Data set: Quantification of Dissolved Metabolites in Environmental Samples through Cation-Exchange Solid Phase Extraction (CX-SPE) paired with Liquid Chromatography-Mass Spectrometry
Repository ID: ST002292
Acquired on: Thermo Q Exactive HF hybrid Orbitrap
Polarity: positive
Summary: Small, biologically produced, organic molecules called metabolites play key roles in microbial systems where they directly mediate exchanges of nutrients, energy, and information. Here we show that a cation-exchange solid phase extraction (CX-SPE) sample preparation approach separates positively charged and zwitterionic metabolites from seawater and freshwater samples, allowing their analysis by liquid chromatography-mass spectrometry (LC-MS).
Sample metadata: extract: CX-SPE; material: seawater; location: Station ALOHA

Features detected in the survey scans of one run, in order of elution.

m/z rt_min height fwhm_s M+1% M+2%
82.066 2.28 1.4e5 7 - -
268.155 2.28 1.3e5 7 - -
182.081 2.28 1.3e5 7 - -
246.170 2.28 1.3e5 6 - -
430.303 2.28 1.2e5 4 - -
249.124 2.28 1.1e5 7 - -
490.099 2.28 1.0e5 4 - -
163.098 2.28 1.0e5 6 - -
281.150 2.28 8.0e4 12 - -
205.097 2.28 7.2e4 7 - -
190.108 2.28 7.1e4 32 - -
126.066 2.28 6.9e4 106 - -
140.082 2.28 6.9e4 20 - -
157.097 2.28 5.8e4 29 - -
255.134 2.28 5.7e4 5 - -
232.119 2.28 5.5e4 24 - -
153.066 2.28 5.4e4 15 - -
209.092 2.28 4.8e4 7 - -
221.129 2.28 4.7e4 11 - -
189.114 2.28 4.1e4 18 - -
87.092 2.30 1.6e5 6 - -
380.174 2.30 1.5e5 10 - -
142.098 2.30 1.2e5 11 - -
190.050 2.30 8.4e4 351 - -
394.189 2.30 8.3e4 6 - -
99.092 2.30 7.3e4 120 - -
506.206 2.30 6.1e4 11 - -
244.101 2.30 5.4e4 5 - -
246.181 2.31 1.5e5 7 - -
422.184 2.31 1.1e5 20 - -
336.147 2.31 1.0e5 15 - -
421.200 2.31 9.5e4 130 - -
298.186 2.31 8.7e4 9 - -
233.186 2.33 1.1e5 5 - -
124.112 2.33 8.3e4 10 - -
168.113 2.33 4.2e4 15 - -
579.277 2.33 3.0e4 20 - -
230.248 2.34 6.3e4 45 - -
329.280 2.34 4.3e4 20 - -
113.091 2.36 1.1e5 32 - -
155.087 2.36 3.4e4 156 - -
110.080 2.36 3.2e4 92 - -
422.202 2.36 2.4e4 6 - -
134.071 2.36 2.4e4 10 - -
339.621 2.38 1.1e5 33 - -
656.254 2.38 9.3e4 31 - -
578.275 2.38 7.4e4 21 - -
198.124 2.38 7.1e4 25 - -
505.222 2.38 6.1e4 14 - -
166.975 2.38 5.9e4 159 - -
550.709 2.38 4.6e4 16 - -
120.056 2.38 3.1e4 18 - -
324.123 2.38 3.1e4 9 - -
168.066 2.38 2.9e4 7 - -
178.986 2.38 2.6e4 30 - -
226.211 2.38 2.4e4 41 - -
316.064 2.39 1.1e5 13 - -
503.124 2.39 5.8e4 34 - -
438.179 2.39 5.1e4 17 - -
346.010 2.39 3.2e4 9 - -
252.138 2.39 2.9e4 44 - -
411.261 2.39 2.9e4 8 - -
261.160 2.39 2.4e4 25 - -
461.139 2.41 4.0e4 24 - -
211.297 2.41 3.0e4 81 - -
184.061 2.41 2.7e4 6 - -
315.301 2.42 3.4e4 15 - -
657.256 2.42 3.0e4 19 - -
251.223 2.42 2.5e4 12 - -
212.033 2.44 1.1e5 160 - -
256.059 2.44 5.7e4 104 - -
474.145 2.44 3.5e4 28 - -
407.050 2.44 2.8e4 10 - -
227.388 2.44 2.5e4 8 - -
258.156 2.44 2.2e4 8 - -
134.097 2.44 2.2e4 8 - -
258.170 2.45 4.5e4 22 - -
88.051 2.45 3.2e4 201 - -
105.045 2.47 9.8e4 7 - -
292.036 2.47 8.7e4 35 - -
467.147 2.47 3.8e4 32 - -
275.104 2.47 2.7e4 23 - -
536.166 2.47 2.2e4 9 - -
121.076 2.47 2.2e4 4 - -
399.347 2.47 2.2e4 12 - -
475.297 2.47 2.0e4 7 - -
524.217 2.47 2.0e4 15 - -
223.956 2.47 1.9e4 9 - -
167.154 2.47 1.8e4 12 - -
91.095 2.48 3.7e4 88 - -
131.163 2.48 2.7e4 18 - -
505.120 2.48 2.4e4 8 - -
111.081 2.48 2.1e4 13 - -
68.050 2.50 3.7e4 235 - -
113.084 2.50 2.6e4 20 - -
288.144 2.50 1.9e4 7 - -
73.065 2.51 3.5e4 58 - -
61.062 2.51 2.7e4 15 - -
297.181 2.51 2.5e4 36 - -
86.097 2.51 2.4e4 14 - -
